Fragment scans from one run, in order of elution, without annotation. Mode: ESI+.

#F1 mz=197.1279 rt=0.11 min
[197.1311,100]
[113.0342,57]
[155.0828,23]
[113.9501,22]
[155.9785,13]
[152.9302,9]
[155.1026,9]
[114.9527,6]
[84.0767,6]
[155.0427,6]
[154.9761,5]
[141.0943,5]
[139.0863,5]
[137.1027,4]

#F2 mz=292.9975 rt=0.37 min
[112.8961,100]
[292.9975,14]
[136.9394,14]
[210.8734,2]
[218.9429,1]
[194.8974,1]

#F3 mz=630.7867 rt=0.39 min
[630.7933,100]
[532.8139,55]
[292.8752,38]
[294.8741,38]
[334.8929,32]
[532.8445,31]
[236.9137,26]
[270.8257,24]
[336.8897,22]
[136.9406,21]
[234.9133,21]
[450.8050,20]
[530.8419,19]
[548.7802,17]

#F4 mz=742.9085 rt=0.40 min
[742.9090,100]
[562.9263,61]
[300.9449,47]
[480.9258,43]
[316.9196,41]
[292.8752,41]
[578.9040,36]
[464.9504,34]
[218.9417,29]
[546.7892,25]
[464.7847,25]
[644.9278,22]
[644.7648,21]
[398.9269,21]

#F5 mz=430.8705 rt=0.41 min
[234.9172,100]
[136.9400,86]
[332.8943,85]
[430.8705,19]
[331.8459,2]

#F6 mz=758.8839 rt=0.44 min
[758.8828,100]
[578.9026,51]
[316.9211,51]
[660.9078,46]
[480.9249,44]
[300.9455,27]
[562.9337,26]
[136.9416,18]
[398.9161,18]
[594.8702,17]
[414.8973,16]
[496.9117,16]
[425.1308,16]
[218.9441,14]

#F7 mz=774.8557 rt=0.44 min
[774.8552,100]
[316.9236,62]
[578.9034,48]
[496.9018,46]
[594.8760,41]
[332.8951,25]
[398.9239,21]
[676.8691,20]
[480.9428,19]
[414.8917,17]
[218.9449,13]
[616.7891,13]
[136.9402,13]
[676.9312,12]

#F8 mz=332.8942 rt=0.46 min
[136.9395,100]
[234.9169,85]
[332.8934,41]
[251.0982,3]
[176.8744,3]
[235.0053,2]
[316.1371,1]
[136.9738,1]

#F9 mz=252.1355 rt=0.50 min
[252.1351,100]
[235.1638,25]
[210.1236,18]
[210.1615,12]
[235.1716,12]
[123.0490,11]
[179.1080,10]
[126.0630,9]
[153.0568,8]
[151.0901,6]
[101.0595,6]
[196.1358,5]
[192.1066,5]
[168.1151,5]

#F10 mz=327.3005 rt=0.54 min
[100.1116,100]
[327.3029,56]
[98.9847,43]
[250.9987,28]
[174.9927,26]
[83.0869,8]
[215.0228,6]
[233.0388,6]
[152.0592,5]
[228.1953,5]
[310.1431,4]
[309.2352,4]
[153.0687,3]
[88.1145,3]

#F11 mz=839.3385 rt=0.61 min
[453.1681,100]
[425.1365,28]
[839.3395,17]

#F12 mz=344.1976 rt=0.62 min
[327.0797,100]
[344.1976,50]
[327.0095,48]
[59.0636,46]
[98.9848,32]
[286.1462,30]
[251.0013,27]
[174.9924,24]
[201.0546,14]
[215.0228,8]
[85.0302,8]
[251.0458,7]
[327.2065,6]
[291.2265,6]

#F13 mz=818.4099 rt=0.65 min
[415.2122,100]
[432.2371,49]
[818.4037,46]
[387.1804,20]
[119.0847,13]
[404.2090,12]
[281.1394,6]
[454.1675,6]
[453.1696,4]
[295.1222,3]
[135.0815,2]
[368.0113,2]
[267.1258,2]
[105.0708,2]

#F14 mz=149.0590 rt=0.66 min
[149.0593,100]
[105.0347,60]
[77.0403,47]
[121.0296,5]
[51.0266,4]
[50.0188,2]
[65.0416,2]
[93.0421,1]
[79.0555,1]

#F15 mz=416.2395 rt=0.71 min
[119.0854,100]
[120.0887,63]
[135.0789,13]
[136.0834,8]
[100.1106,5]
[399.2500,5]
[107.0836,4]
[88.1133,4]
[282.1430,4]
[102.1281,4]
[281.1319,3]
[117.0719,3]
[398.1994,3]
[91.0535,2]

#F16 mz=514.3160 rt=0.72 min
[514.3162,100]
[415.2116,32]
[100.1133,29]
[119.0857,15]
[135.0800,4]
[281.1382,3]
[83.0871,2]
[397.2004,1]
[295.1189,1]
[55.0573,1]
[512.6772,1]

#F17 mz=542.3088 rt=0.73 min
[542.3124,100]
[443.2048,21]
[100.1149,16]
[421.9281,13]
[507.3571,10]
[471.3480,7]
[489.3541,5]
[525.3842,5]
[482.1168,5]
[128.1161,4]
[507.3347,4]
[481.9308,4]
[482.2857,4]
[119.0886,4]

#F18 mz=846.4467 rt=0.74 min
[415.2114,100]
[432.2339,30]
[119.0844,12]
[281.1363,5]
[784.1947,4]
[135.0773,4]
[453.1616,2]
[295.1108,2]
[397.2076,2]
[383.9641,2]
[766.5361,2]
[786.2078,2]

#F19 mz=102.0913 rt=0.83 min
[60.0470,100]
[102.0931,93]
[60.0834,16]
[58.0675,7]
[74.0984,5]
[72.0817,2]

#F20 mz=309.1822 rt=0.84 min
[309.1833,100]
[291.2319,9]
[225.0990,3]
[267.1471,3]
[84.0821,3]
[175.1146,2]
[151.1046,2]
[127.0902,2]
[98.9778,2]
[273.2564,1]
[248.9915,1]

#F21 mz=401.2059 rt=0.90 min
[401.2114,100]
[59.0625,79]
[240.1367,11]
[296.9597,10]
[341.0977,9]
[88.1139,9]
[88.0772,5]
[89.1157,3]
[340.9756,3]
[300.1613,3]
[239.1272,2]
[100.1148,2]
[356.1720,2]
[74.0962,2]

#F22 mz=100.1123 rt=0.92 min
[55.0574,100]
[83.0875,74]
[100.1143,66]
[53.0416,4]

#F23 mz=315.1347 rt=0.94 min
[315.1363,100]
[149.0228,18]
[91.0563,16]
[92.0579,16]
[150.0243,8]
[151.0301,8]
[207.0875,6]
[100.1126,4]
[98.9783,4]
[206.0793,4]
[150.0338,4]
[144.0960,3]
[194.9118,3]
[176.9570,3]

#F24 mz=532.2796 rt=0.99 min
[532.2773,100]
[297.1461,31]
[100.1116,26]
[282.1237,24]
[149.0725,14]
[515.3619,11]
[433.1759,10]
[497.3633,9]
[515.3226,8]
[277.2159,5]
[433.1909,4]
[515.3425,3]
[233.1875,3]
[119.0842,3]

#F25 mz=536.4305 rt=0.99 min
[501.3953,100]
[536.4276,49]
[483.3819,24]
[223.1710,20]
[519.4083,16]
[519.2408,15]
[399.1820,15]
[277.2157,14]
[437.3683,13]
[465.3746,13]
[281.0497,11]
[133.0658,10]
[163.1500,9]
[518.3950,7]

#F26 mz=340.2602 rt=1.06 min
[74.0973,100]
[340.2585,71]
[305.2503,7]
[295.2043,7]
[100.1148,6]
[323.1818,4]
[323.2239,4]
[299.1483,4]
[280.2042,4]
[155.0396,4]
[323.2516,3]
[305.2065,3]
[163.1371,3]
[268.1465,2]

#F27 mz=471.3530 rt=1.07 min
[411.1119,100]
[390.3460,74]
[261.0441,40]
[436.3531,39]
[418.3368,27]
[454.3684,27]
[390.3283,16]
[418.3548,15]
[217.0566,14]
[454.3424,13]
[325.1182,11]
[299.1386,11]
[323.1324,9]
[107.0843,8]

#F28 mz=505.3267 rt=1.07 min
[505.3289,100]
[488.4037,13]
[239.0845,6]
[282.2427,4]
[281.2418,4]
[470.3266,3]
[443.9934,3]
[84.0880,2]
[503.7198,2]
[317.2768,1]
[59.0628,1]
[100.1136,1]

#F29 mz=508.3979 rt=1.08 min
[473.3560,100]
[491.3704,84]
[508.3907,68]
[455.3519,52]
[437.3434,35]
[413.3336,24]
[403.3596,22]
[377.2664,17]
[427.3533,12]
[341.2414,10]
[359.2674,10]
[223.1661,9]
[407.1667,7]
[381.2719,7]

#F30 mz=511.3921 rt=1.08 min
[476.3744,100]
[458.3755,68]
[494.3958,58]
[475.3842,48]
[493.3965,45]
[440.3636,37]
[457.3655,26]
[439.3499,15]
[349.2718,13]
[493.3598,12]
[59.0622,11]
[351.2410,10]
[347.1977,10]
[269.1239,9]

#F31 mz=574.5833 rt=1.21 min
[256.2995,100]
[574.5865,37]
[257.3022,10]
[258.3058,2]

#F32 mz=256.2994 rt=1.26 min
[256.3007,100]
[60.0843,11]
[57.0736,5]
[71.0880,3]
[58.0686,2]
[85.1028,2]

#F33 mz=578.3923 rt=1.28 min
[520.3389,100]
[578.3912,14]
[184.0730,13]
[502.3247,6]
[104.1084,2]

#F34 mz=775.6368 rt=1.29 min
[775.6296,100]
[256.2999,70]
[616.1768,11]
[520.3419,1]

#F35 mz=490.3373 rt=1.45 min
[88.1133,100]
[88.0764,35]
[403.2351,2]
[488.8157,2]
[251.2021,2]
[100.1138,1]
[70.0673,1]
[455.3369,1]

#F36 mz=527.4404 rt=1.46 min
[527.4394,100]
[59.0632,20]
[125.1055,4]
[184.0746,4]
[426.2293,4]
[386.2780,3]
[497.7766,3]
[426.2013,3]
[502.3227,3]
[101.1139,2]
[510.4103,2]
[509.3682,2]
[104.1065,2]
[428.3032,2]

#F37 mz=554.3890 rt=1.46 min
[496.3378,100]
[184.0723,29]
[554.3929,12]
[478.3322,6]
[104.1074,2]
[519.3998,2]
[501.3829,1]
[537.4130,1]

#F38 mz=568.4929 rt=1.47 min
[568.4931,100]
[509.2620,82]
[100.1133,34]
[469.3862,9]
[104.1074,7]
[184.0737,5]
[146.9820,5]
[508.3403,5]
[551.4328,4]
[433.3642,3]
[465.2393,3]
[415.3625,3]
[508.3605,2]
[550.3322,2]

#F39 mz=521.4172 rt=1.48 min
[184.0730,100]
[521.4162,82]
[503.3292,43]
[185.0766,25]
[503.4030,21]
[104.1083,20]
[485.3944,9]
[462.2557,8]
[467.3890,6]
[125.0009,6]
[105.1115,5]
[338.2780,5]
[405.3715,5]
[391.3565,4]

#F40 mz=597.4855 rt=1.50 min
[597.4771,100]
[496.3376,94]
[498.3462,65]
[497.3413,29]
[535.2892,21]
[184.0729,14]
[59.0633,11]
[104.1076,10]
[479.2645,4]
[437.2011,4]
[256.2987,3]
[566.2837,3]
[420.1826,3]
[186.0741,3]

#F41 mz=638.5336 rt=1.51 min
[638.5317,100]
[100.1127,20]
[534.2859,14]
[184.0729,9]
[578.3770,8]
[496.3382,7]
[580.3599,4]
[560.3660,2]
[478.2699,2]
[256.3015,2]
[539.4256,2]
[518.3193,2]
[578.3236,1]
[577.3781,1]

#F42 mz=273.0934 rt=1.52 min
[256.1479,100]
[231.1341,88]
[139.0095,53]
[196.0972,50]
[256.2190,43]
[59.0619,41]
[129.0162,30]
[81.0679,24]
[172.0994,23]
[128.0909,20]
[194.9062,12]

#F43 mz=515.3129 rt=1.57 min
[515.3121,100]
[478.3260,12]
[104.1079,9]
[485.7720,7]
[431.1853,6]
[313.2741,3]
[478.2605,3]
[162.9491,2]
[184.0737,2]
[295.1943,2]
[475.2138,1]
[192.9525,1]
[476.7793,1]
[419.1971,1]

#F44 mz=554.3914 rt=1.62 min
[496.3390,100]
[184.0731,13]
[554.3918,13]
[478.3286,8]
[104.1078,3]

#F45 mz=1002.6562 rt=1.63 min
[1002.6535,100]
[991.6685,11]
[496.3372,5]
[518.3178,4]
[534.2930,4]
[754.9824,1]
[510.3531,1]
[999.4454,1]
[497.3475,1]
[104.1080,1]
[184.0728,1]
[459.2490,1]

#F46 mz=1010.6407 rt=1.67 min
[1010.6451,100]
[518.3206,75]
[544.3377,60]
[496.3427,13]
[519.3326,6]
[534.2902,5]
[776.4952,5]
[545.3401,4]
[485.2718,4]
[104.1092,4]
[459.2445,4]
[951.5295,3]
[497.3440,3]
[993.6649,3]

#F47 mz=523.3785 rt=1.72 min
[184.0733,100]
[505.3480,55]
[185.0763,29]
[104.1077,20]
[124.9996,6]
[105.1107,6]
[340.2925,5]
[86.0976,4]
[521.6913,4]
[446.2746,3]
[258.1102,2]
[166.0622,2]

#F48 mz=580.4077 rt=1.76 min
[522.3531,100]
[580.4056,18]
[184.0727,12]
[504.3424,7]
[104.1074,2]

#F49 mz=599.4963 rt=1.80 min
[319.1939,100]
[599.4889,24]
[59.0638,3]

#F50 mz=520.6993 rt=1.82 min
[184.0714,100]
[502.3372,82]
[502.4060,61]
[104.1108,51]
[100.1137,47]
[461.2496,36]
[457.2026,33]
[484.3874,19]
[490.2823,11]
[466.3645,11]
[460.2491,11]
[247.1696,11]
[363.1722,10]
[256.3092,8]

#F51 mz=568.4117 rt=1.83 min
[510.3549,100]
[184.0730,21]
[568.4081,21]
[492.3428,4]
[100.1128,3]
[104.1075,1]

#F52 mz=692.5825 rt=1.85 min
[692.5798,100]
[100.1122,12]
[634.4056,5]
[632.4239,4]
[184.0732,3]
[552.3148,2]
[575.4713,1]
[674.4338,1]
[593.4681,1]
[593.4882,1]
[633.2823,1]
[557.4359,1]
[557.4689,1]
[83.0870,1]

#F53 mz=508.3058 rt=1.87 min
[367.2830,100]
[508.3047,68]
[100.1133,48]
[491.2887,25]
[491.3531,12]
[435.2328,5]
[448.2880,4]
[249.1828,4]
[491.3081,4]
[83.0868,3]
[121.0918,2]
[409.3377,2]
[323.1053,2]
[152.0038,1]

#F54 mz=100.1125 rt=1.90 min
[55.0579,100]
[83.0879,77]
[100.1147,64]
[53.0420,5]

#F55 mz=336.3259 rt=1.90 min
[336.3233,100]
[319.2845,84]
[151.0967,7]
[212.1901,6]
[254.2589,6]
[89.0625,6]
[177.1552,6]
[69.0708,6]
[209.1021,5]
[83.0867,5]
[301.2534,4]
[237.1396,4]
[133.0892,4]
[100.1133,4]

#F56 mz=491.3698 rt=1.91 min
[491.3726,100]
[211.1287,13]
[239.1620,5]
[456.3524,4]
[275.1888,4]
[455.3338,3]
[408.1931,2]
[59.0667,2]
[438.3392,2]
[211.0700,1]
[474.3731,1]
[473.3193,1]
[88.1130,1]
[101.1120,1]

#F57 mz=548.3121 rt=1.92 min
[548.3113,100]
[489.2363,21]
[184.0726,14]
[530.3613,7]
[104.1076,6]
[86.0963,1]
[492.2854,1]
[407.3131,1]
[100.1131,1]
[546.5707,1]
[124.9999,1]

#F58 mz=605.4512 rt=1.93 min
[325.2059,100]
[545.2578,49]
[506.3423,31]
[518.2574,15]
[561.2181,15]
[447.2773,14]
[545.3275,13]
[545.2297,12]
[88.1145,12]
[100.1116,12]
[587.4217,11]
[569.4431,11]
[547.3669,11]
[325.2273,11]

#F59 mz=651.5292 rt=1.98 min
[651.5273,100]
[184.0744,18]
[59.0629,10]
[185.0748,4]
[591.2861,3]
[510.3513,3]
[616.4217,2]
[534.3427,1]
[591.2249,1]
[589.3937,1]
[555.3306,1]
[547.3141,1]
[615.3256,1]
[608.4232,1]

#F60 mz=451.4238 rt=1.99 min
[352.3210,100]
[451.4274,59]
[100.1137,37]
[335.2951,23]
[433.3592,10]
[83.0855,4]
[352.2058,3]
[81.0735,3]
[284.3221,2]
[209.1491,1]
[95.0874,1]

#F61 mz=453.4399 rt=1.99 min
[453.4375,100]
[336.3255,43]
[100.1125,42]
[409.2072,16]
[354.2203,8]
[390.3457,8]
[352.1855,8]
[319.3009,7]
[353.3193,7]
[418.3486,6]
[337.3016,6]
[435.3850,5]
[418.3296,5]
[354.3090,5]

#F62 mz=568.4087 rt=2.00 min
[510.3544,100]
[568.4078,15]
[184.0724,11]
[492.3439,7]
[104.1078,2]

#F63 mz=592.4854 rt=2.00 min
[592.4855,100]
[557.4560,70]
[575.4647,31]
[532.3386,23]
[539.4456,15]
[476.2938,13]
[473.2572,13]
[279.2273,12]
[100.1134,10]
[277.2161,9]
[104.1062,9]
[534.3540,7]
[533.2599,5]
[532.2509,5]

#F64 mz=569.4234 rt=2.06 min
[511.3569,100]
[184.0732,24]
[509.2987,13]
[510.3593,10]
[100.1119,8]
[185.0766,6]
[534.4582,4]
[493.3351,4]
[533.4283,3]
[101.1161,3]
[470.4049,3]
[551.4828,3]
[104.1088,3]
[449.2951,3]

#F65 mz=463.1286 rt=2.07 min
[281.0516,100]
[223.0633,63]
[207.0327,36]
[371.1056,32]
[297.0827,27]
[355.0727,27]
[445.1193,12]
[463.1247,10]
[149.0442,7]
[265.0218,7]
[266.9965,6]
[341.0188,5]
[167.0529,5]
[73.0495,4]

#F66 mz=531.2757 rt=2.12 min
[531.2719,100]
[119.0859,34]
[472.2856,28]
[513.3102,8]
[471.2835,7]
[411.1756,7]
[487.3421,5]
[263.1231,4]
[133.0625,4]
[427.2423,4]
[397.2030,4]
[261.1213,3]
[307.1192,2]
[342.3068,2]

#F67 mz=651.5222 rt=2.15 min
[184.0730,100]
[651.5265,71]
[185.0765,22]
[607.3913,10]
[591.3906,8]
[59.0631,7]

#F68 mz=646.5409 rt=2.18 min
[646.5381,100]
[100.1129,15]
[586.3807,12]
[184.0729,7]
[586.2761,3]
[614.4434,3]
[547.4217,2]
[586.3115,2]
[529.4214,2]
[611.4548,1]
[629.4752,1]
[585.3809,1]
[548.3585,1]
[568.3861,1]

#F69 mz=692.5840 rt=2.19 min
[692.5820,100]
[100.1131,12]
[632.4293,6]
[593.4775,4]
[575.4667,3]
[184.0739,3]
[634.4474,2]
[573.4102,2]
[279.2326,2]
[651.4109,1]
[656.4349,1]
[632.4760,1]
[634.4122,1]
[632.3396,1]

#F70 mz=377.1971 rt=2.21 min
[377.1960,100]
[295.1944,52]
[256.9653,19]
[317.1857,6]
[336.2270,5]
[359.2906,3]
[335.1885,2]
[278.1953,2]
[245.1566,2]
[313.1989,1]
[294.1393,1]
[98.9744,1]
[317.0227,1]
[59.0620,1]

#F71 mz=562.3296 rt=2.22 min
[562.3253,100]
[503.2509,19]
[162.9566,3]
[527.4151,1]
[545.4134,1]
[506.2915,1]
[86.0983,1]
[509.3942,1]
[341.3105,1]
[197.0785,1]
[560.5320,1]

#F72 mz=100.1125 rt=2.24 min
[55.0580,100]
[83.0881,75]
[100.1143,56]
[53.0414,4]
[54.8909,1]

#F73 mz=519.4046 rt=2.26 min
[519.4000,100]
[459.2040,19]
[239.1632,7]
[460.2472,5]
[369.2754,4]
[465.3545,4]
[295.2010,4]
[501.4009,4]
[465.3754,3]
[321.2367,3]
[405.2996,2]
[301.2103,2]
[313.2889,2]
[483.3926,2]

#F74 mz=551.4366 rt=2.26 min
[551.4341,100]
[295.1928,46]
[184.0747,16]
[59.0626,10]
[533.4512,10]
[387.1059,6]
[100.1146,5]
[491.3326,5]
[185.0770,4]
[533.4719,4]
[487.2784,3]
[534.2529,2]
[515.4456,2]
[491.2885,2]

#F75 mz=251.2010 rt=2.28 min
[149.0215,100]
[251.1984,83]
[177.0536,34]
[81.0719,27]
[79.0589,16]
[95.0905,16]
[163.1115,16]
[149.0611,15]
[195.1530,11]
[67.0542,11]
[177.1231,11]
[167.1067,10]
[174.9966,8]
[137.1299,7]

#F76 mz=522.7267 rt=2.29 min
[184.0723,100]
[505.4277,51]
[486.4020,44]
[504.3478,34]
[504.3938,28]
[487.4126,28]
[100.1145,20]
[469.4178,14]
[279.2282,13]
[504.3313,11]
[469.3972,11]
[423.3433,5]
[104.1080,5]

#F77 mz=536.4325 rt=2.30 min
[519.3930,100]
[501.3902,78]
[519.4147,72]
[223.1702,55]
[347.2897,49]
[483.3896,45]
[329.2871,37]
[184.0731,33]
[503.1076,30]
[281.0472,30]
[419.3223,28]
[501.4203,24]
[476.2919,23]
[100.1134,22]

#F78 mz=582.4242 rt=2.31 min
[524.3702,100]
[582.4230,13]
[184.0726,11]
[506.3588,8]
[104.1073,1]

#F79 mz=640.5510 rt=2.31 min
[640.5504,100]
[577.4800,14]
[559.4741,8]
[595.4952,5]
[279.2305,5]
[391.3595,3]
[435.3408,3]
[315.2498,3]
[100.1141,2]
[297.2454,2]
[580.2875,2]
[405.3684,1]
[605.4472,1]
[546.3525,1]

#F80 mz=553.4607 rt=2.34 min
[553.4591,100]
[59.0658,12]
[536.4308,10]
[184.0806,9]
[185.0777,6]
[59.0601,5]
[101.1139,1]

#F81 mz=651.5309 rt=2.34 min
[184.0736,100]
[651.5258,56]
[185.0773,24]
[59.0627,7]
[524.3627,4]

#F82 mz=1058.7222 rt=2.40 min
[1058.7147,100]
[1047.7384,14]
[546.3512,8]
[524.3698,5]
[562.3304,2]
[547.3520,1]
[997.5559,1]
[487.2844,1]
[548.3661,1]
[564.3254,1]
[797.0380,1]
[104.1088,1]

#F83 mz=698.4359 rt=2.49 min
[698.4377,100]
[639.3669,26]
[515.3713,21]
[638.1599,19]
[638.3047,4]
[594.1738,3]
[521.1374,2]
[638.4199,1]
[184.0720,1]
[696.2236,1]
[582.2510,1]
[635.4161,1]
[498.1441,1]
[493.3948,1]

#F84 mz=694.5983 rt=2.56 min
[694.5959,100]
[100.1129,14]
[579.5339,14]
[634.4402,5]
[279.2305,2]
[577.4822,1]
[595.4885,1]
[83.0868,1]
[677.3996,1]
[677.5116,1]
[184.0736,1]
[676.4547,1]
[559.4663,1]
[297.2441,1]

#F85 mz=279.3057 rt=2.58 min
[98.9764,100]
[149.0236,90]
[158.9968,70]
[201.0446,63]
[159.0335,59]
[219.0556,24]
[219.0930,14]
[205.0857,11]
[219.0167,9]
[88.1137,7]
[121.0282,6]
[173.0522,6]
[67.0585,4]
[159.0685,4]

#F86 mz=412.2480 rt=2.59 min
[100.1133,100]
[412.2500,91]
[59.0646,11]
[83.0881,6]
[377.3414,5]
[395.2364,4]
[55.0573,2]
[377.2207,1]
[81.0689,1]

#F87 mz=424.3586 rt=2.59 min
[325.2860,100]
[407.3385,42]
[239.1473,39]
[323.2180,18]
[208.1664,15]
[100.1127,12]
[133.0896,11]
[325.1981,11]
[337.1803,9]
[407.2760,8]
[308.2592,7]
[389.2993,6]
[133.0833,6]
[100.1287,4]

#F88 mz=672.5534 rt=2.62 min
[672.5543,100]
[489.3589,11]
[100.1131,10]
[184.0705,8]
[259.1729,6]
[573.4450,6]
[613.3245,6]
[613.3502,6]
[655.4848,4]
[613.3053,3]
[612.4117,3]
[573.4620,3]
[259.1631,3]
[465.2376,2]

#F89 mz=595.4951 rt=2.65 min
[595.5008,100]
[560.4766,67]
[577.4792,62]
[578.4836,32]
[559.4778,27]
[279.2330,21]
[319.1934,18]
[542.4608,14]
[535.3534,14]
[560.4532,12]
[405.3631,10]
[391.3596,8]
[535.3839,8]
[100.1141,7]

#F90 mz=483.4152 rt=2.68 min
[483.4108,100]
[100.1136,51]
[384.3248,20]
[342.3014,7]
[89.0594,4]
[88.1129,2]

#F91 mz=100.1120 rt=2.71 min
[55.0581,100]
[83.0882,73]
[100.1148,60]
[53.0420,4]
[67.0580,1]

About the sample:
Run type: pooled QC
Method: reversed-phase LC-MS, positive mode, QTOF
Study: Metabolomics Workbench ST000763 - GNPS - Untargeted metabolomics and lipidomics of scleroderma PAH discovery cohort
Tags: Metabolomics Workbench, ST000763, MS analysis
